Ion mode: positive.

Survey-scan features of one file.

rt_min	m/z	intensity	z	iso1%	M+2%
5.66	223.077	9.1e0	-	-	-
5.70	119.968	1.3e1	-	-	-
5.70	243.895	1.2e1	-	-	-
5.71	267.915	1.3e1	-	-	-
5.71	158.013	1.3e1	-	-	-
5.71	211.439	1.1e1	-	-	-
5.71	111.968	8.1e0	-	-	-
5.73	575.209	2.2e1	-	-	-
5.73	153.967	9.6e0	-	-	-
5.73	156.977	8.4e0	-	-	-
5.73	128.041	6.1e0	-	-	-
5.75	135.978	2.3e1	-	-	-
5.75	110.982	1.6e1	-	-	-
5.75	146.967	5.1e0	-	-	-
5.76	153.139	1.1e1	-	-	-
5.76	118.969	9.8e0	-	-	-
5.76	373.058	9.1e0	-	-	-
5.76	183.935	6.5e0	-	-	-
5.76	409.017	4.1e0	-	-	-
5.76	102.959	4.1e0	-	-	-
5.78	149.999	5.1e0	-	-	-
5.80	179.002	1.8e1	-	-	-
5.80	592.201	1.4e1	-	-	-
5.80	161.981	7.1e0	-	-	-
5.82	144.968	1.0e1	-	-	-
5.83	110.978	1.2e1	-	-	-
5.83	386.854	7.1e0	-	-	-
5.83	100.362	6.1e0	-	-	-
5.85	183.930	1.4e1	-	-	-
5.85	124.968	1.2e1	-	-	-
5.85	180.002	4.1e0	-	-	-
5.87	236.181	1.3e1	-	-	-
5.87	103.970	9.7e0	-	-	-
5.87	108.519	8.7e0	-	-	-
5.87	317.065	6.1e0	-	-	-
5.87	121.967	5.1e0	-	-	-
5.90	100.448	4.1e0	-	-	-
5.92	128.958	2.3e1	-	-	-
5.92	135.979	2.3e1	-	-	-
5.92	147.944	1.7e1	-	-	-
5.92	201.023	4.1e0	-	-	-
5.95	100.964	2.3e1	-	-	-
5.95	243.899	1.3e1	-	-	-
5.97	130.972	1.6e1	-	-	-
5.97	183.937	1.3e1	-	-	-
5.97	109.975	1.1e1	-	-	-
5.97	179.078	9.2e0	-	-	-
5.97	450.787	4.1e0	-	-	-
5.97	202.435	3.0e0	-	-	-
5.99	113.017	5.1e0	-	-	-
5.99	384.866	4.1e0	-	-	-
6.00	114.974	2.1e1	-	-	-
6.00	100.260	4.1e0	-	-	-
6.00	264.912	4.1e0	-	-	-
6.02	297.102	1.6e1	-	-	-
6.04	298.874	1.4e1	-	-	-
6.04	156.978	1.1e1	-	-	-
6.04	108.523	1.0e1	-	-	-
6.05	187.931	1.7e1	-	-	-
6.07	170.109	1.8e1	-	-	-
6.07	145.058	1.4e1	-	-	-
6.07	236.954	1.1e1	-	-	-
6.07	103.969	8.1e0	-	-	-
6.07	295.906	5.1e0	-	-	-
6.10	297.102	1.6e1	-	-	-
6.10	118.968	1.2e1	-	-	-
6.10	144.969	9.0e0	-	-	-
6.12	102.962	9.1e0	-	-	-
6.12	160.973	5.1e0	-	-	-
6.14	391.299	1.5e1	-	-	-
6.16	116.977	8.1e0	-	-	-
6.17	185.997	1.6e1	-	-	-
6.17	291.909	7.1e0	-	-	-
6.17	106.522	6.1e0	-	-	-
6.17	295.906	5.1e0	-	-	-
6.19	111.526	1.8e1	-	-	-
6.19	178.997	1.7e1	-	-	-
6.19	544.230	1.2e1	-	-	-
6.19	281.061	1.1e1	-	-	-
6.21	211.438	9.1e0	-	-	-
6.21	293.901	6.7e0	-	-	-
6.21	100.932	5.1e0	-	-	-
6.22	161.982	6.1e0	-	-	-
6.22	202.435	5.1e0	-	-	-
6.24	211.445	1.0e1	-	-	-
6.24	100.469	9.1e0	-	-	-
6.24	133.936	8.1e0	-	-	-
6.24	367.812	3.3e0	-	-	-
6.26	102.968	7.1e0	-	-	-
6.26	576.190	5.1e0	-	-	-
6.27	149.942	1.5e1	-	-	-
6.27	155.011	1.2e1	-	-	-
6.29	112.023	1.3e1	-	-	-
6.29	135.938	6.9e0	-	-	-
6.29	262.907	4.1e0	-	-	-
6.33	301.873	1.2e1	-	-	-
6.33	110.981	1.0e1	-	-	-
6.33	236.945	8.8e0	-	-	-
6.33	208.952	5.1e0	-	-	-
6.36	181.933	1.5e1	-	-	-
6.36	108.520	1.2e1	-	-	-
6.36	302.872	8.6e0	-	-	-
6.36	163.978	4.1e0	-	-	-
6.38	109.972	1.1e1	-	-	-
6.38	313.925	8.1e0	-	-	-
6.41	411.011	1.1e1	-	-	-
6.41	108.524	1.0e1	-	-	-
6.41	294.884	4.1e0	-	-	-
6.43	135.979	1.7e1	-	-	-
6.43	124.964	1.3e1	-	-	-
6.43	109.976	1.2e1	-	-	-
6.44	179.002	2.2e1	-	-	-
6.44	159.974	1.2e1	-	-	-
6.44	300.877	1.2e1	-	-	-
6.44	100.888	3.0e0	-	-	-
6.48	297.099	1.6e1	-	-	-
6.48	153.965	1.6e1	-	-	-
6.48	126.971	1.5e1	-	-	-
6.48	111.980	6.1e0	-	-	-
6.50	149.948	1.8e1	-	-	-
6.50	102.514	1.3e1	-	-	-
6.50	381.853	5.1e0	-	-	-
6.50	149.029	4.1e0	-	-	-
6.53	267.907	1.6e1	-	-	-
6.53	559.229	1.0e1	-	-	-
6.53	244.902	1.0e1	-	-	-
6.53	155.975	7.1e0	-	-	-
6.55	155.015	7.1e0	-	-	-
6.55	100.446	5.1e0	-	-	-
6.56	110.979	1.4e1	-	-	-
6.56	252.872	7.4e0	-	-	-
6.56	102.019	6.1e0	-	-	-
6.58	112.022	2.3e1	-	-	-
6.58	124.965	1.6e1	-	-	-
6.58	108.916	5.1e0	-	-	-
6.60	186.997	2.2e1	-	-	-
6.60	109.973	1.5e1	-	-	-
6.60	223.077	1.2e1	-	-	-
6.60	133.937	7.1e0	-	-	-
6.60	146.966	5.1e0	-	-	-
6.61	119.965	1.6e1	-	-	-
6.61	101.103	4.1e0	-	-	-
6.61	127.975	4.1e0	-	-	-
6.63	391.301	8.1e0	-	-	-
6.63	118.968	8.1e0	-	-	-
6.65	110.959	6.1e0	-	-	-
6.65	166.959	3.0e0	-	-	-
6.67	281.070	1.0e1	-	-	-
6.68	112.964	2.4e1	-	-	-
6.68	313.913	7.1e0	-	-	-
6.70	178.999	1.7e1	-	-	-
6.72	142.998	2.4e1	-	-	-
6.72	155.980	7.1e0	-	-	-
6.73	130.975	2.1e1	-	-	-
6.73	103.976	8.1e0	-	-	-
6.75	297.101	1.6e1	-	-	-
6.75	647.296	8.1e0	-	-	-
6.77	110.984	1.2e1	-	-	-
6.77	111.978	5.1e0	-	-	-
6.78	109.975	1.6e1	-	-	-
6.78	406.787	6.1e0	-	-	-
6.80	153.968	1.4e1	-	-	-
6.82	142.993	2.2e1	-	-	-
6.82	296.886	7.1e0	-	-	-
6.82	283.064	6.1e0	-	-	-
6.84	112.024	1.6e1	-	-	-
6.84	380.861	8.1e0	-	-	-
6.85	181.934	2.2e1	-	-	-
6.85	119.966	1.7e1	-	-	-
6.85	146.965	6.1e0	-	-	-
6.87	126.974	1.2e1	-	-	-
6.87	183.933	1.1e1	-	-	-
6.87	128.036	7.1e0	-	-	-
6.87	179.998	6.1e0	-	-	-
6.87	231.951	3.1e0	-	-	-
6.89	127.975	5.1e0	-	-	-
6.90	103.967	1.0e1	-	-	-
6.90	245.896	9.1e0	-	-	-
6.90	144.970	8.1e0	-	-	-
6.92	207.073	9.1e0	-	-	-
6.92	252.875	9.1e0	-	-	-
6.94	149.941	1.3e1	-	-	-
6.95	313.915	9.1e0	-	-	-
6.95	153.138	9.1e0	-	-	-
6.95	202.432	5.1e0	-	-	-
6.97	195.919	4.1e0	-	-	-
6.99	114.974	2.4e1	-	-	-
6.99	145.934	1.7e1	-	-	-
7.01	185.935	2.1e1	-	-	-
7.01	142.998	2.1e1	-	-	-
7.01	124.965	1.5e1	-	-	-
7.01	259.878	8.1e0	-	-	-
7.01	223.072	7.6e0	-	-	-
7.01	105.967	5.1e0	-	-	-
7.01	280.913	3.0e0	-	-	-
7.02	298.869	1.2e1	-	-	-
7.04	300.867	1.2e1	-	-	-
7.04	391.307	9.1e0	-	-	-
7.04	109.522	6.1e0	-	-	-
7.04	108.913	5.1e0	-	-	-
